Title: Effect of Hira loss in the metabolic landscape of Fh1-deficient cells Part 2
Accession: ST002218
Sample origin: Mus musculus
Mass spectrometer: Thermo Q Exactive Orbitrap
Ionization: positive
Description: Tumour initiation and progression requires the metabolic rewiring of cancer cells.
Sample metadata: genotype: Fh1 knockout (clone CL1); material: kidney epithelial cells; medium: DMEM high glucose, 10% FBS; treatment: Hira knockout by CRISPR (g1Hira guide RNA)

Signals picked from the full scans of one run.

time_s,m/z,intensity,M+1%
1088,734.699,2.9e5,-
1088,592.777,2.8e5,-
1088,674.760,2.5e5,-
1088,446.794,2.5e5,-
1088,420.751,2.5e5,-
1088,406.840,2.5e5,-
1088,530.777,2.4e5,-
1088,514.803,2.4e5,-
1088,306.883,2.3e5,-
1088,758.743,2.2e5,-
1088,588.716,2.1e5,-
1088,390.866,2.1e5,-
1088,512.740,1.9e5,-
1088,286.836,1.7e5,-
1088,546.750,1.6e5,-
1088,246.882,1.5e5,-
1088,552.758,1.4e5,-
1089,96.928,1.1e6,-
1089,360.814,8.0e5,-
1089,300.811,7.8e5,-
1089,325.177,5.5e5,-
1089,98.984,5.2e5,-
1089,232.842,4.6e5,-
1089,384.794,4.2e5,-
1089,276.831,4.1e5,-
1089,606.752,4.0e5,-
1089,398.769,3.4e5,-
1089,164.898,3.4e5,-
1089,544.753,3.2e5,-
1089,460.770,2.9e5,-
1089,354.780,2.9e5,-
1089,262.855,2.7e5,-
1089,314.787,2.7e5,-
1089,566.733,2.6e5,-
1089,728.690,2.6e5,-
1089,650.716,2.5e5,-
1089,482.752,2.4e5,-
1089,180.871,2.4e5,-
1089,468.775,2.2e5,-
1089,644.708,2.1e5,-
1089,144.943,2.0e5,-
1089,362.812,2.0e5,-
1089,376.788,1.9e5,-
1089,422.814,1.8e5,-
1089,750.671,1.8e5,-
1089,714.716,1.7e5,-
1089,608.750,1.7e5,-
1089,460.744,1.6e5,-
1089,368.958,1.4e5,-
1089,666.689,1.4e5,-
1089,234.840,1.3e5,-
1091,160.907,2.6e5,-
1091,144.976,1.4e5,-
1091,201.897,1.3e5,-
1092,137.071,5.8e5,-
1092,129.139,4.9e5,-
1092,184.073,4.6e5,-
1092,164.930,3.6e5,-
1092,142.948,3.1e5,-
1092,180.904,2.7e5,-
1092,245.115,2.4e5,-
1092,196.878,1.9e5,-
1092,202.886,1.5e5,-
1093,366.961,4.0e5,-
1096,243.981,4.3e5,-
1096,203.223,3.1e5,-
1098,274.910,1.0e6,-
1098,318.900,4.1e5,-
1098,364.964,3.8e5,-
1098,104.107,3.0e5,-
1098,198.923,1.9e5,-
1100,277.095,2.9e5,-
1100,232.040,2.7e5,-
1101,98.984,6.2e5,-
1101,441.188,1.8e5,27
1101,421.173,1.6e5,-
1105,274.910,1.3e6,-
1105,318.900,5.5e5,-
1105,340.882,4.5e5,-
1105,296.918,4.1e5,-
1105,184.073,4.1e5,-
1105,396.848,3.2e5,-
1105,137.071,2.2e5,-
1114,462.820,1.3e5,-
1117,98.984,7.0e5,-
1125,242.878,1.8e5,-
1128,147.168,3.0e5,-
1132,158.165,7.4e5,-
1133,72.081,4.6e5,-
1133,266.897,1.6e5,-
1141,89.107,5.2e5,-
1142,226.904,2.8e5,-
1143,186.912,2.9e5,-
1143,112.112,1.5e5,-
1145,202.922,1.4e5,-
1146,164.930,5.6e5,-
1146,204.922,1.4e5,-
1147,88.076,5.9e5,-
1150,98.984,7.7e5,-
1150,141.113,1.5e5,-
1156,186.944,1.6e5,-
1159,262.907,1.3e5,-
1161,212.112,1.5e5,-
1170,348.028,1.5e5,-
1172,136.076,9.6e5,-
1172,98.984,7.8e5,-
1172,300.195,1.7e5,-
1173,212.064,1.5e5,-
1176,102.091,5.1e5,-
1176,142.948,4.5e5,-
1177,88.076,5.5e5,-
1178,98.984,8.1e5,-
1179,831.195,2.3e5,-
1179,180.964,2.0e5,-
1181,212.103,3.3e5,-
1190,98.984,8.2e5,-
1191,140.971,2.8e5,-
1194,88.076,5.5e5,-
1195,305.251,6.6e5,12
1199,212.078,1.5e5,-
1200,212.127,2.0e5,-
1200,212.059,1.4e5,-
1203,136.076,9.3e5,-
1205,271.143,3.1e5,-
1208,212.012,1.3e5,-
1210,98.984,8.2e5,-
1210,212.078,1.5e5,-
1214,79.021,1.4e6,-
1215,136.076,8.9e5,-
1215,164.067,3.1e5,-
1218,382.200,1.4e5,-
1220,423.183,2.6e5,-
1220,212.112,1.5e5,-
1222,212.081,2.0e5,-
1223,98.984,7.8e5,-
1223,143.040,3.6e5,-
1227,136.076,9.3e5,-
1227,139.018,1.8e5,-
1228,212.062,1.4e5,-
1228,236.113,1.3e5,-
1228,212.124,1.3e5,-
1229,462.146,1.4e5,-
1232,123.040,4.2e5,15
1232,193.095,2.1e5,-
1232,212.109,1.8e5,-
1232,212.078,1.3e5,-
1245,127.075,1.4e5,-
1246,288.225,3.0e5,-
1247,98.984,7.2e5,-
1247,152.128,1.8e5,-
1250,831.027,1.9e5,-
1250,287.149,1.7e5,-
1254,831.196,2.3e5,-
1254,212.064,1.6e5,-
1255,830.945,2.1e5,126
1256,98.984,8.4e5,-
1256,831.113,3.6e5,-
1259,830.861,1.3e5,-
1261,234.133,1.3e5,-
1264,212.126,1.6e5,-
1264,406.222,1.4e5,-
1264,212.078,1.3e5,-
1265,102.055,1.5e5,-
1266,438.379,1.5e5,-
1266,161.096,1.3e5,-
1269,441.188,3.3e5,-
1269,448.290,2.4e5,-
1269,434.275,1.5e5,-
1270,361.222,9.0e5,23
1270,329.159,7.9e5,19
1270,420.259,5.5e5,20
1270,378.248,5.3e5,28
1270,506.296,3.1e5,-
1270,259.154,2.2e5,-
1270,273.097,1.4e5,-
1272,220.133,1.6e5,-
1272,139.003,1.4e5,-
1273,98.984,8.1e5,-
1273,251.175,1.9e5,-
1273,394.352,1.4e5,-
1273,185.081,1.3e5,-
1274,831.112,2.1e5,-
1274,310.235,1.9e5,-
1274,247.227,1.5e5,-
1275,336.311,1.4e5,-
1278,343.211,1.1e6,20
1278,269.138,1.9e5,-
1279,290.186,2.3e5,-
1279,280.163,1.3e5,-
1280,278.211,1.4e5,-
1282,208.170,6.1e5,15
1282,258.279,2.2e5,-
1282,275.258,1.8e5,-
1282,205.086,1.4e5,-
1283,98.984,8.2e5,-
1283,388.227,3.5e5,-
1290,212.062,1.3e5,-
1290,212.127,1.3e5,-
1291,200.201,1.5e5,-
1293,220.169,2.5e5,-
